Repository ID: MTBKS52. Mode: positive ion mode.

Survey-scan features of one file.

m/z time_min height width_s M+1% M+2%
537.181 14.73 1.1e1 8 - -
466.268 14.74 5.2e1 8 - -
617.419 14.75 3.0e1 7 - -
494.467 14.75 2.6e1 3 - -
241.882 14.75 1.8e1 7 - -
609.266 14.75 1.1e1 3 - -
182.965 14.76 3.5e1 4 - -
520.490 14.76 1.7e1 5 - -
620.608 14.76 1.5e1 4 - -
552.538 14.76 2.3e1 7 - -
145.953 14.76 2.0e1 3 - -
433.233 14.76 1.8e1 4 - -
141.985 14.77 5.2e1 13 - -
507.265 14.77 4.1e1 7 - -
284.909 14.77 2.9e1 5 - -
537.181 14.77 1.1e1 8 - -
449.254 14.78 3.0e1 6 - -
615.397 14.78 1.6e1 4 - -
485.290 14.79 2.9e1 4 - -
536.506 14.79 2.2e1 6 - -
641.114 14.79 1.8e1 5 - -
483.280 14.79 1.7e1 6 - -
110.016 14.79 1.2e1 3 - -
566.555 14.80 2.4e1 7 - -
548.500 14.80 1.5e1 4 - -
685.138 14.80 1.5e1 6 - -
560.507 14.80 1.4e1 5 - -
568.577 14.80 1.3e1 5 - -
662.656 14.80 1.2e1 5 - -
145.958 14.81 3.2e1 7 - -
732.433 14.81 2.7e1 4 - -
538.526 14.81 2.2e1 8 - -
498.490 14.81 2.0e1 6 - -
521.481 14.81 1.2e1 4 - -
601.406 14.82 1.3e1 2 - -
554.554 14.82 1.7e1 6 - -
600.427 14.82 1.6e1 2 - -
270.598 14.82 1.3e1 3 - -
534.508 14.83 2.6e1 6 - -
144.986 14.83 1.6e1 5 - -
526.527 14.83 1.5e1 4 - -
590.570 14.83 1.4e1 2 - -
100.961 14.83 1.3e1 3 - -
478.435 14.83 1.1e1 4 - -
448.253 14.84 5.3e1 15 - -
271.093 14.84 2.4e1 4 - -
520.482 14.84 2.3e1 6 - -
602.563 14.84 1.5e1 4 - -
466.271 14.85 4.2e1 3 - -
673.421 14.85 2.4e1 10 - -
101.008 14.85 2.1e1 7 - -
582.582 14.85 2.1e1 3 - -
620.599 14.85 2.1e1 7 - -
182.190 14.85 1.6e1 5 - -
492.459 14.85 1.3e1 5 - -
630.588 14.86 1.8e1 9 - -
599.410 14.86 1.5e1 7 - -
633.421 14.86 1.4e1 4 - -
646.610 14.86 1.2e1 6 - -
304.976 14.87 2.1e1 13 - -
313.914 14.87 1.2e1 6 - -
483.272 14.87 2.4e1 9 - -
522.503 14.87 2.4e1 4 - -
468.434 14.87 2.0e1 4 - -
550.529 14.87 1.9e1 4 - -
504.448 14.87 1.6e1 10 - -
599.410 14.87 1.5e1 7 - -
454.431 14.87 1.3e1 3 - -
141.981 14.89 6.1e1 4 - -
223.986 14.89 3.3e1 6 - -
580.583 14.89 2.5e1 5 - -
433.233 14.89 1.2e1 4 - -
314.273 14.90 3.8e1 9 - -
496.478 14.90 2.5e1 5 - -
538.518 14.90 1.9e1 3 - -
604.579 14.90 1.8e1 3 - -
607.597 14.90 1.7e1 5 - -
312.264 14.90 1.2e1 6 - -
145.955 14.91 3.5e1 5 - -
506.247 14.91 3.0e1 4 - -
241.889 14.91 1.8e1 3 - -
520.484 14.91 1.8e1 2 - -
112.518 14.92 5.1e1 13 - -
618.593 14.92 2.3e1 4 - -
576.545 14.92 2.2e1 4 - -
114.016 14.92 2.1e1 8 - -
525.523 14.92 1.2e1 5 - -
508.265 14.93 2.0e1 6 - -
302.981 14.93 3.2e1 3 - -
165.992 14.93 2.5e1 15 - -
540.189 14.94 3.3e1 6 - -
620.605 14.94 2.3e1 4 - -
599.397 14.94 1.9e1 6 - -
526.540 14.94 1.8e1 4 - -
186.984 14.95 4.1e1 5 - -
284.910 14.95 3.6e1 4 - -
536.522 14.95 2.5e1 4 - -
566.556 14.95 2.3e1 3 - -
182.187 14.95 1.7e1 4 - -
639.137 14.96 2.9e1 5 - -
